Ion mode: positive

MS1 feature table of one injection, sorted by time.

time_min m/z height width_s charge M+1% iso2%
2.87 500.191 4.3e3 2 2 44 -
2.87 552.784 3.1e3 3 - - -
2.87 478.990 3.1e3 2 2 59 -
2.87 479.241 2.9e3 2 - - -
2.88 785.393 7.3e3 2 2 67 -
2.88 565.784 6.1e3 3 - - -
2.88 402.687 4.7e3 2 2 42 -
2.88 360.192 4.4e3 2 - - -
2.88 539.783 4.2e3 4 2 61 -
2.88 536.583 4.0e3 2 3 100 -
2.88 443.598 4.0e3 2 3 80 -
2.88 402.938 3.8e3 2 - - -
2.88 754.043 3.3e3 3 3 111 -
2.89 516.314 8.4e3 2 - - -
2.89 393.954 6.4e3 2 - - -
2.89 558.314 6.0e3 3 3 93 -
2.89 474.909 4.7e3 2 - - -
2.89 523.270 2.8e3 2 - - -
2.89 577.551 2.8e3 2 2 39 -
2.90 637.867 4.6e3 3 1 22 -
2.90 562.626 3.8e3 2 3 102 -
2.90 487.218 8.3e3 2 1 25 -
2.90 681.382 7.5e3 3 2 79 -
2.90 769.889 2.9e3 2 2 86 -
2.90 703.367 2.8e3 3 2 74 -
2.91 239.969 9.6e3 6 - - -
2.91 462.743 5.6e3 2 2 56 -
2.91 445.257 3.8e3 3 2 28 -
2.91 513.601 3.4e3 3 3 111 -
2.91 525.287 1.3e4 2 1 20 -
2.91 445.007 3.7e3 2 2 53 -
2.92 423.258 4.9e3 2 2 45 -
2.92 583.545 4.7e3 3 2 89 -
2.92 583.799 1.1e4 3 2 52 -
2.92 612.710 2.7e3 2 - - -
2.93 394.862 7.8e3 3 3 56 -
2.93 305.172 4.3e3 2 - - -
2.93 612.514 3.6e3 2 - - -
2.93 602.775 3.1e3 2 2 60 -
2.93 631.375 8.0e3 2 - - -
2.93 591.789 7.7e3 2 2 71 -
2.93 471.260 4.6e3 3 - - -
2.93 471.009 4.1e3 3 2 62 -
2.94 564.318 2.2e4 2 2 60 -
2.94 532.621 6.1e3 2 3 86 -
2.94 389.199 3.3e3 2 3 98 -
2.94 271.916 2.8e3 8 - - -
2.95 400.242 2.0e4 2 3 70 -
2.95 610.845 1.3e4 2 2 62 -
2.95 514.803 7.9e3 2 2 61 -
2.95 231.907 5.0e3 17 - - -
2.95 671.812 1.3e4 2 2 68 -
2.95 412.881 6.8e3 2 3 60 -
2.95 618.820 5.6e3 3 2 60 -
2.95 460.860 5.1e3 2 3 86 -
2.95 441.270 4.5e3 2 - - -
2.95 621.837 4.0e3 2 2 73 -
2.95 690.786 3.1e3 2 - - -
2.96 413.212 3.8e3 2 3 47 -
2.96 282.903 3.4e3 6 - - -
2.96 345.897 3.1e3 2 - - -
2.97 129.979 2.8e3 30 - - -
2.97 441.509 2.8e3 2 2 43 -
2.97 564.358 1.6e4 2 1 20 -
2.97 569.313 7.1e3 2 - - -
2.97 274.968 3.0e3 4 - - -
2.98 522.207 6.0e3 2 2 43 -
2.98 606.841 3.8e3 3 - - -
2.98 276.126 5.3e3 2 - - -
2.98 705.843 3.8e3 2 2 78 -
2.98 498.021 3.0e3 3 - - -
2.99 459.981 4.2e3 3 - - -
3.00 459.229 1.7e4 3 2 60 -
3.00 459.482 1.7e4 3 - - -
3.00 611.968 8.9e3 2 3 107 -
3.00 441.292 4.7e3 3 2 60 -
3.00 437.249 3.4e3 3 - - -
3.00 452.884 2.7e3 3 3 76 -
3.00 219.150 4.4e3 2 - - -
3.00 241.130 2.8e3 2 - - -
3.01 183.184 5.1e3 2 - - -
3.01 167.548 3.4e3 95 - - -
3.01 660.333 3.3e3 3 3 90 -
3.01 691.332 2.8e3 3 - - -
3.02 198.941 1.4e4 2 - - -
3.02 188.920 1.1e4 1 - - -
3.02 318.877 9.1e3 1 - - -
3.02 231.910 7.5e3 3 - - -
3.02 280.100 7.1e3 2 - - -
3.02 101.950 6.3e3 1 - - -
3.02 608.788 5.4e3 1 - - -
3.02 165.981 2.8e3 2 - - -
3.02 783.360 5.2e3 2 - - -
3.02 176.553 3.2e3 263 - - -
3.03 255.945 2.1e4 101 - - -
3.03 556.327 3.0e3 2 2 59 -
3.03 783.853 1.4e4 3 2 77 -
3.03 608.386 9.2e3 2 1 22 -
3.03 535.557 4.7e3 3 3 85 -
3.03 652.025 4.0e3 2 3 112 -
3.03 472.775 3.2e3 3 2 75 -
3.04 239.966 9.3e3 10 - - -
3.04 553.948 8.3e3 2 3 80 -
3.05 274.965 3.3e3 19 - - -
3.05 527.763 3.0e3 2 2 77 -
3.05 418.729 3.0e3 2 2 62 -
3.05 646.845 2.8e3 2 2 86 -
3.06 432.173 3.7e3 2 - - -
3.06 457.006 3.2e3 3 2 62 -
3.06 457.258 3.0e3 3 - - -
3.06 520.269 9.6e3 2 3 82 -
3.06 779.898 3.5e3 3 2 79 -
3.07 551.897 5.1e3 3 - - -
3.07 551.494 4.4e3 2 - - -
3.07 689.367 3.9e3 3 - - -
3.07 540.041 3.7e3 3 - - -
3.07 282.903 3.5e3 10 - - -
3.07 539.792 3.2e3 2 2 83 -
3.07 633.827 3.1e3 3 2 59 -
3.07 861.134 3.0e3 3 2 93 -
3.07 861.387 3.0e3 2 2 63 -
3.07 552.097 2.7e3 2 - - -
3.08 257.979 7.2e3 13 - - -
3.08 817.938 6.2e3 3 2 99 -
3.08 558.274 6.1e3 2 3 93 -
3.08 551.695 5.8e3 2 - - -
3.08 689.113 5.5e3 3 2 70 -
3.08 374.306 4.6e3 2 1 23 -
3.08 689.509 3.7e3 2 - - -
3.08 356.294 3.0e3 2 - - -
3.08 408.212 2.9e3 2 - - -
3.08 484.247 1.4e4 2 2 44 -
3.08 481.233 3.8e3 2 3 83 -
3.08 836.906 3.1e3 2 2 96 -
3.09 536.249 6.7e3 3 3 90 -
3.09 627.648 5.4e3 3 3 90 -
3.09 491.938 3.3e3 2 - - -
3.09 503.221 3.0e3 2 - - -
3.09 556.989 1.3e4 3 3 88 -
3.09 736.877 6.2e3 2 2 68 -
3.09 491.256 4.8e3 2 3 89 -
3.09 652.412 4.8e3 2 1 28 -
3.09 834.975 3.6e3 3 2 100 -
3.09 736.387 2.8e3 3 - - -
3.09 427.480 2.7e3 2 2 51 -
3.10 564.309 3.1e3 2 - - -
3.10 569.638 2.8e3 3 3 95 -
3.10 698.110 4.4e3 3 - - -
3.10 675.101 4.1e3 2 - - -
3.10 843.627 4.0e3 2 - - -
3.10 675.306 3.8e3 2 - - -
3.10 674.902 3.8e3 3 - - -
3.10 697.909 3.6e3 2 - - -
3.10 843.377 3.4e3 2 2 88 -
3.10 872.387 3.2e3 3 2 56 -
3.10 326.067 2.9e3 3 - - -
3.10 698.306 2.8e3 3 - - -
3.10 872.133 2.7e3 3 2 98 -
3.11 539.300 7.1e3 2 3 81 -
3.11 442.758 5.3e3 2 2 49 -
3.11 443.007 5.0e3 2 - - -
3.11 505.591 3.5e3 2 - - -
3.11 651.325 6.1e3 3 3 104 -
3.11 539.630 5.9e3 3 - - -
3.11 486.584 4.4e3 2 3 67 -
3.11 509.863 3.5e3 3 3 71 -
3.12 497.210 1.5e4 2 3 79 -
3.12 548.052 6.2e3 3 - - -
3.12 547.799 5.5e3 3 2 71 -
3.12 745.320 5.3e3 3 2 76 -
3.12 491.884 2.9e3 1 3 82 -
3.12 484.562 2.8e3 2 3 83 -
3.12 451.218 8.3e3 2 - - -
3.12 745.312 5.3e3 3 2 76 -
3.12 556.326 2.7e3 3 3 106 -
3.13 489.736 4.3e3 2 2 60 -
3.13 326.826 3.9e3 2 3 56 -
3.13 614.349 3.4e3 2 2 62 -
3.13 422.551 3.1e3 3 3 59 -
3.13 506.518 3.0e3 2 - - -
3.13 506.263 2.7e3 3 2 63 -
3.13 655.888 5.4e3 2 2 88 -
3.13 738.327 3.0e3 3 - - -
3.13 633.321 2.7e3 3 - - -
3.14 273.166 1.7e4 4 1 13 -
3.14 692.871 3.6e3 2 1 27 -
3.15 713.686 1.1e4 2 3 108 -
3.15 713.425 3.4e3 2 - - -
3.15 545.255 2.7e3 2 - - -
3.16 229.139 1.0e4 7 1 14 -
3.16 217.107 6.5e3 3 - - -
3.16 173.079 3.2e3 3 - - -
3.16 600.002 2.7e3 2 - - -
3.16 231.907 4.8e3 9 - - -
3.16 572.832 2.9e3 2 2 70 -
3.17 358.713 6.8e3 2 2 37 -
3.17 383.168 3.6e3 2 - - -
3.17 394.196 3.4e3 3 - - -
3.17 204.105 3.4e3 2 - - -
3.19 477.307 6.8e3 2 2 49 -
